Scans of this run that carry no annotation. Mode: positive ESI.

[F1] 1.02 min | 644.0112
# M, 4-15%
547.2183 539.9960 308.9962 413.0191 518.0074 498.0010 226.9768 582.0188 462.9784 520.9608 579.7242 373.9602 548.1171 358.7593 395.9594 453.9623
# S, 15-50%
602.0237
# Vs, 50-100%
644.0109

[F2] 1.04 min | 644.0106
# M, 4-15%
562.0162 622.0274 604.0222 354.9470 547.7531 540.0071 248.9815 460.9884 563.1760 603.0247 582.0518 537.9350 522.0003 298.8105 291.9663 319.9897
# S, 15-50%
602.0244
# Vs, 50-100%
644.0168

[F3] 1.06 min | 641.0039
# M, 4-15%
517.9903 501.7760 641.0045 539.9621 319.9876 604.0154 381.9449 539.9978 602.0811 601.9736 602.2001 551.0882 464.7748 538.0147 290.9747
# S, 15-50%
603.0229 582.0327
# Vs, 50-100%
602.0225

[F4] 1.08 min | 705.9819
# M, 4-15%
169.0250 685.9675 644.4283 140.0745 561.9998 643.9561 622.0215 287.9517 658.0104 639.9586 603.0406 640.0164 473.9357 601.9731
# S, 15-50%
705.9894 602.0242 645.0243
# Vs, 50-100%
644.0153

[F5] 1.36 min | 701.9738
# M, 4-15%
622.0282 161.0109 348.9012 230.8732 324.8022 473.0140 645.0047 519.9659 659.9596 637.8005 611.7502 573.9572 539.9000 647.2896 494.8708
# S, 15-50%
602.0242 685.9741
# Vs, 50-100%
644.0059

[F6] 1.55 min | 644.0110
# M, 4-15%
540.0136 413.2738 601.8822 310.0985 478.1061 603.0193 206.9751 272.9119 310.9557 372.7923 455.9854 329.9595 501.9822 310.0080 450.1513 207.8930
# Vs, 50-100%
644.0093 602.0230

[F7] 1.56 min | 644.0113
# M, 4-15%
601.9587 603.0409 247.0075 540.0313 562.0117 125.9940 134.9487 604.0255 163.9993 453.0418 583.0135 377.8094 628.9036 539.9962 582.0730 620.9712
# S, 15-50%
602.0217
# Vs, 50-100%
644.0043

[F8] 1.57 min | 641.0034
# W, 0-4%
622.0400
# M, 4-15%
417.1878 300.9821 414.9718 460.1454 340.8613 363.0265 417.0447 596.7307 204.9273 461.0576 584.1184 601.9484 582.0494 602.2003
# S, 15-50%
603.0255 540.0070
# Vs, 50-100%
602.0236

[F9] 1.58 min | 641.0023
# M, 4-15%
582.0126 308.9896 404.9103 602.1310 212.8735 254.9207 541.0201 603.0339 331.2226 413.1071 637.5886 290.0160 518.0212 450.0145 495.9897
# S, 15-50%
641.0080 540.0067
# Vs, 50-100%
602.0246

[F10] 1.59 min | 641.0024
# M, 4-15%
603.0467 434.8169 204.1059 416.9023 518.0314 402.8981 584.7760 561.9852 620.9742 517.9913 517.6191 555.9404 520.0150 601.4459 604.0330 627.4908 623.9846
# Vs, 50-100%
602.0208

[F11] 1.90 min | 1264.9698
# M, 4-15%
300.8560 990.7486 645.0806 589.9800 563.5585 612.8314 582.7188 598.7446 941.3858 644.9587 644.8113 627.0140 644.1641 571.7583 1087.9844
# S, 15-50%
643.9546 643.9954
# Vs, 50-100%
644.0615

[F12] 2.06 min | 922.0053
# M, 4-15%
857.9792 192.8480 303.2058 301.1416 465.7859 222.9021 622.0679 334.9457 730.5667 606.9028 658.7145 232.9287 657.9930 722.9743
# S, 15-50%
207.0525 876.7355 299.2376
# Vs, 50-100%
922.0007

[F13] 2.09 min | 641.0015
# M, 4-15%
561.9609 539.9686 541.9841 250.9781 351.9466 353.9929 603.0170 435.9831 396.0069 440.7910 226.9431
# S, 15-50%
582.0164 601.9174 562.0156 537.7169 540.0202 618.9284
# Vs, 50-100%
602.0291

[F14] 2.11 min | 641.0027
# M, 4-15%
601.9542 538.0135 604.0209 310.9903 311.9522 545.9999 519.9853 542.0216 623.0993 482.7650 562.0156 582.9993 602.3088 622.0434
# S, 15-50%
641.0032 603.0330 582.0154
# Vs, 50-100%
602.0190

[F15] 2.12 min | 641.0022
# M, 4-15%
582.1230 604.0279 120.9787 602.1641 499.9916 601.9045 586.4985 466.7966 308.9318 519.9953 479.9717 455.9826 392.7214
# S, 15-50%
540.0135 641.0004 582.0133 603.0477
# Vs, 50-100%
602.0229

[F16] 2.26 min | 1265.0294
# M, 4-15%
867.4954 602.4955 622.0182 675.0115 594.9789 1099.6619 670.3509 498.8372 609.0325 470.9200 1087.5348 1106.4357 216.9942 1128.9410 355.2231 621.8073
# S, 15-50%
645.0214
# Vs, 50-100%
644.0106

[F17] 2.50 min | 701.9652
# M, 4-15%
602.0222 155.0169 504.1629 186.8690 645.0013 246.8233 412.7653 337.1179 638.7534 680.0102 453.2063 624.7312 548.0493 536.8436 525.7000 590.9659 562.0047
# Vs, 50-100%
644.0046

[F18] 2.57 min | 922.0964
# W, 0-4%
279.0888 644.0137 594.9655 603.0187 693.5123 797.0345 226.0272 321.1878 770.7311 600.6257 301.1219 632.0888 682.1406 337.6509 614.6026
# M, 4-15%
303.0698
# S, 15-50%
302.0779
# Vs, 50-100%
301.0727

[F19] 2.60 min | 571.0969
# W, 0-4%
295.0147 177.9756 294.0108 236.1320 208.0195 300.8375 371.0541 209.0250 228.0153 227.0249 205.1476 290.9950
# M, 4-15%
302.0776 293.0111 226.0199 303.0678
# Vs, 50-100%
301.0727

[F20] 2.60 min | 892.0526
# W, 0-4%
587.0587 622.1420 540.0146 301.0745 157.0170 624.0395 314.9825 605.0947 271.1689 579.0059
# M, 4-15%
272.0319 621.9167 273.0259
# S, 15-50%
271.0338 156.0122 623.0439
# Vs, 50-100%
622.0328

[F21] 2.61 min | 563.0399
# W, 0-4%
279.0917 293.1865 270.9912 309.9800 217.9664 293.0580 365.0063 311.0236 483.0008
# M, 4-15%
156.0119 295.0099 294.0147 344.9985 308.9763 326.9910
# Vs, 50-100%
293.0120

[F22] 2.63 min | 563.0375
# M, 4-15%
365.0085 158.0120 311.0321 345.0086 326.9649 296.0258 502.9223 301.0886 362.9980 199.9520 314.9521 157.0191 270.9996
# S, 15-50%
294.0219 295.0116 156.0134 308.9933
# Vs, 50-100%
293.0199

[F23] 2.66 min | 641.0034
# M, 4-15%
641.0021 569.3742 481.1449 540.0026 327.1664 604.0468 329.9943 637.9891 314.9906 581.8320 462.8420 181.1255 156.0454 492.8896 373.9632 448.3899
# S, 15-50%
603.0087
# Vs, 50-100%
602.0197

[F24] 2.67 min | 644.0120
# M, 4-15%
381.8132 517.9738 410.2656 125.9925 435.9839 538.9938 522.0045 520.0151 293.1601 557.0708 212.9199 303.9374
# S, 15-50%
540.0093 639.9794 603.0413 582.0294
# Vs, 50-100%
602.0259 644.0128

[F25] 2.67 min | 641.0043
# M, 4-15%
603.0359 622.0352 281.0570 302.1009 518.0126 346.9904 248.9207 353.9692 398.7314 427.9005 421.0697 339.0045 521.0340 474.9778 540.0039 452.8133 541.9227
# Vs, 50-100%
602.0261

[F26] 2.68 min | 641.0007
# M, 4-15%
641.0015 603.0407 619.9037 601.9756 622.0184 623.4196 360.9950 386.1095 464.7969 592.0114 511.1881 443.3999 340.8651 604.0220 420.6654 500.1021
# S, 15-50%
619.9673
# Vs, 50-100%
602.0286

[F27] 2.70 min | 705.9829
# M, 4-15%
622.0134 273.0657 583.0286 152.0503 645.0118 685.9467 686.8956 517.9893 341.2331 323.1314 578.4318 627.0219 422.8112 604.0368 336.8398
# S, 15-50%
602.0189 644.0084
# Vs, 50-100%
705.9832

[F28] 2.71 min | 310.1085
# M, 4-15%
210.0557 149.0588 210.0932 228.2277 155.0843 167.9920 241.1594 283.0803 242.1510 216.9034 239.0828 240.0292
# S, 15-50%
282.0772 182.0596 239.1100
# Vs, 50-100%
310.1066 238.0892

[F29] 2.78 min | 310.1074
# M, 4-15%
239.0977 210.1209 211.0589 273.1573 182.0503 106.0363 182.0705 271.1669 110.9605 131.9924 100.1115 288.0445
# S, 15-50%
282.0791 210.0926 210.0542 283.0849
# Vs, 50-100%
238.0884 310.1084

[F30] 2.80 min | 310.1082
# M, 4-15%
254.0550 203.9050 132.0409 164.9816 209.0834 183.0634 282.0367 211.0599
# S, 15-50%
210.0941 182.0640 210.0492 238.1349 222.0654 156.1443 208.0946 283.0844
# Vs, 50-100%
238.0836 282.0753

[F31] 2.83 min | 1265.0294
# M, 4-15%
806.3536 1128.9126 490.9909 622.0458 558.8433 644.2151 926.4310 437.1885 790.2308 575.3565 612.9072 1052.4395 822.2283 646.0098 682.7777 546.1122 644.9930
# Vs, 50-100%
644.0070

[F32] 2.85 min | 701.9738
# M, 4-15%
517.9875 545.1906 201.0574 451.9073 524.6753 527.2957 623.8032 622.0162 623.3521 582.0098 603.0174 256.8024 644.7542 422.2122 382.8609
# S, 15-50%
602.0414 645.0150
# Vs, 50-100%
644.0131

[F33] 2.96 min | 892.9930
# S, 15-50%
607.9771 307.0021 626.0028 483.9848 465.4646 482.9844 630.9751 611.4967 627.9856 628.0123 470.5059 610.9631 624.9182
# Vs, 50-100%
624.9934 606.9791 285.0207 626.9852 608.9782

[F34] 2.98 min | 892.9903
# S, 15-50%
608.9778 627.0001 627.9891 607.9789 285.0187 340.9795 307.0021 609.9750 377.0013 322.9622 328.9824 607.9272 610.9793 286.0203 486.4994
# Vs, 50-100%
624.9905 606.9778 358.9879

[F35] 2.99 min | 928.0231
# W, 0-4%
683.8000 340.9860
# M, 4-15%
644.0098 624.9926 626.9719 607.0229 307.9974 330.9838 486.9134 649.9764 622.0344 606.9846 408.7722 607.9817 628.9910 645.0176
# S, 15-50%
308.9987
# Vs, 50-100%
307.0026

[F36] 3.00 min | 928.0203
# M, 4-15%
624.9941 300.9709 304.0089 296.1320 309.1100 244.8305 646.0190 683.8286 580.8240 724.7614 223.0856 516.8514
# S, 15-50%
309.0047 644.0006 309.9988 606.9779 593.9211
# Vs, 50-100%
307.0059

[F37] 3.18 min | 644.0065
# M, 4-15%
140.9649 206.9778 332.9471 561.2181 603.0200
# S, 15-50%
413.1608 277.0429 601.9573 541.9443 602.9446 290.9929 519.9813 425.8669 267.1026 602.1048 295.9070 539.9549
# Vs, 50-100%
602.0278

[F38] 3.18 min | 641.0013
# M, 4-15%
542.0064 603.9557 269.9688
# S, 15-50%
582.0334 603.0160 601.9525 539.9662 317.9675 581.9432 133.0903 517.9442 604.0511 632.4547 603.2223 425.2631 455.9575 579.8256
# Vs, 50-100%
602.0109

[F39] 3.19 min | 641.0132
# M, 4-15%
603.0157 641.0069 603.0605 325.1313 637.9864 602.1295 600.0927 602.8466 456.0008 229.0276 313.1844 384.2418 327.9667
# S, 15-50%
581.9897 348.9765 458.9935
# Vs, 50-100%
602.0135 602.0541

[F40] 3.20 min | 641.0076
# M, 4-15%
637.9214 620.2291 372.7069
# S, 15-50%
601.9711 603.0264 329.9899 602.9595 550.0685 622.0386 631.0159 259.7736 562.0317 247.9051 519.0032 582.0359 539.9751 602.1025
# Vs, 50-100%
602.0300

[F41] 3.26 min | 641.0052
# M, 4-15%
212.9129 582.0429 319.9809 606.4548 504.9904 258.8820 333.9571 360.9286 550.7303 286.9329 564.7627 378.6626 433.9796 393.9628 491.7520
# S, 15-50%
641.0124 603.0338
# Vs, 50-100%
602.0254

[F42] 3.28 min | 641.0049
# M, 4-15%
641.0053 518.0036 582.0109 603.0164 631.5140 319.9993 419.9097 494.8455 617.9437 455.9894 417.9647 561.0003 435.9826 619.9636 602.1146 506.8914
# S, 15-50%
540.0007
# Vs, 50-100%
602.0195

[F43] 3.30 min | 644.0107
# M, 4-15%
641.5112 488.2122 582.0150 339.9903 603.0142 324.9704 349.9633 455.9924 573.9640 595.9598 120.9796
# S, 15-50%
518.0038 331.0056 541.9910 190.9972 232.9115
# Vs, 50-100%
602.0258 644.0151

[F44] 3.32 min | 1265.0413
# M, 4-15%
274.8595 881.8726 648.7001 1038.3546 140.0706 722.9669 1118.5012 645.2987 644.9548 1186.8461 490.8340 447.7385 988.5684 924.9622 624.8784
# S, 15-50%
645.0121 622.0342
# Vs, 50-100%
644.0089

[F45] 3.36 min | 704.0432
# M, 4-15%
599.9151 686.9677 249.0472 603.0306 629.7571 597.0639 540.9091 420.7171 502.7388 306.9473 324.9614 541.7177 579.0411 580.7140
# S, 15-50%
601.9991 645.0024 312.8635
# Vs, 50-100%
644.0127

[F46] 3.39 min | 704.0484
# M, 4-15%
537.8489 600.0668 600.2220 312.3257 646.0071 290.0056 464.9785 538.0126 385.1776 645.0378 634.9409 456.7481 643.9295 457.9059 685.9543 471.9409
# S, 15-50%
602.0266
# Vs, 50-100%
644.0074

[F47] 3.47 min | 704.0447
# M, 4-15%
620.6722 294.0195 581.9868 477.1767 369.0115 383.2187 488.8409 579.7816 357.9058 407.8206 687.5503 499.7559 309.8781 434.8726 597.9496
# S, 15-50%
602.0259 354.7773
# Vs, 50-100%
644.0086

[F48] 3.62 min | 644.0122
# M, 4-15%
477.0491 527.0593 579.9027 314.9466 518.0105 639.9686 453.9818 476.8909 541.0334 473.9860 604.0229 184.0008 269.1753 378.8660
# S, 15-50%
540.0079 160.9489
# Vs, 50-100%
644.0056 602.0281

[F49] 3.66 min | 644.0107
# M, 4-15%
589.0978 488.8683 604.0337 641.5018 384.8651 497.9929 538.0360 637.9725 371.9672 393.9826 432.2944 561.9911 639.9622
# S, 15-50%
582.0267 517.9980 301.9975
# Vs, 50-100%
644.0038 602.0250

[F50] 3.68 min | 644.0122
# M, 4-15%
291.9430 116.9215 414.9064 607.7296 484.7335 642.0065 393.9723 270.9537 383.0175 365.7956 539.9998 382.2151
# S, 15-50%
558.0150 158.0997 639.9796 619.9966
# Vs, 50-100%
644.0056 602.0180

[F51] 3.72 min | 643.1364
# W, 0-4%
601.9786 311.0813 542.0128 582.0206 619.9799 606.8837 218.0175 416.9971 496.9858
# M, 4-15%
602.0383 334.0654 335.0665 331.0656
# Vs, 50-100%
333.0639

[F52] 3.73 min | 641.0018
# M, 4-15%
498.0092 641.0048 619.9362 330.0647 395.9584 470.9417 457.9458 353.0123 480.7152 569.7495 448.0348 219.0564 563.9042 455.9947
# S, 15-50%
603.0223 622.0325
# Vs, 50-100%
602.0192 333.0695

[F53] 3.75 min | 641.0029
# M, 4-15%
601.7505 525.8459 311.0803 538.0132 604.0298 622.0084 309.0375 334.0663
# S, 15-50%
333.0592 582.0133 540.0215 603.0027 393.9674 297.9830 562.0152 517.9902 283.9784
# Vs, 50-100%
602.0210

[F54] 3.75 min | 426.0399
# M, 4-15%
156.0829 296.8172 311.9331 140.0196 275.0612 359.1789 311.0153 256.8682 239.9805 247.0527 313.2003 356.0523 174.8951 341.2493
# S, 15-50%
108.0414 309.2273 263.0522
# Vs, 50-100%
156.0111

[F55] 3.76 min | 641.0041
# M, 4-15%
310.9984 333.0734 270.9804 576.6655 311.9182 572.8456 300.9879 373.0632 373.9757 403.0033 266.0605
# S, 15-50%
641.0002 622.0207 542.0257 603.0225 344.9924 540.0161
# Vs, 50-100%
602.0141

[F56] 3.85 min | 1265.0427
# M, 4-15%
645.0393 750.4399 1177.7078 438.7300 1139.5767 229.1249 733.7177 729.8820 569.1823 856.2367 906.8371 241.0789 646.0006 904.6409 927.8914 430.9984 541.3293
# Vs, 50-100%
644.0162

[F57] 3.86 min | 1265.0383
# M, 4-15%
797.1710 619.7977 646.0187 642.9316 613.7244 636.8022 340.1085 607.9815 621.4538 644.7172 1205.8993 571.2875 598.7512 521.9120 784.6559 823.8281 856.6487
# Vs, 50-100%
644.0120

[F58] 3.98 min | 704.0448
# M, 4-15%
310.9341 555.0497 152.8902 442.9471 265.0481 516.8768 342.8014 168.8560 308.9816 622.0230 492.8734 539.9631 520.9584
# S, 15-50%
602.0211 645.0053 645.0596 314.9789
# Vs, 50-100%
644.0049

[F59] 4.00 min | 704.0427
# M, 4-15%
634.9213 480.0473 571.9943 470.9014 456.9485 279.8671 445.1269 493.9425 643.9282 237.1552 194.9563
# S, 15-50%
645.0133 271.0116 219.0173 416.7786 428.0759 524.9557
# Vs, 50-100%
644.0198

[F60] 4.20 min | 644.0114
# M, 4-15%
270.0043 455.9831 247.9747 539.9935 189.0244 637.9671 374.0313 286.0284 320.9879 433.1339 466.8069 378.8221 341.2352
# S, 15-50%
602.0198 582.0007 562.0150 175.0357
# Vs, 50-100%
644.0061

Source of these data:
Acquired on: maXis
Study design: Fungus gardens of the ant Trachymyrmex septentrionalis were collected from colonies at several sites and extracted with dichloromethane-methanol. The study is a survey of fungus garden chemistry by LC-MS/MS, with solvent blanks and standard mixes as controls.
Method: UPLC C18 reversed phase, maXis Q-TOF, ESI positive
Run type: pooled QC
Study: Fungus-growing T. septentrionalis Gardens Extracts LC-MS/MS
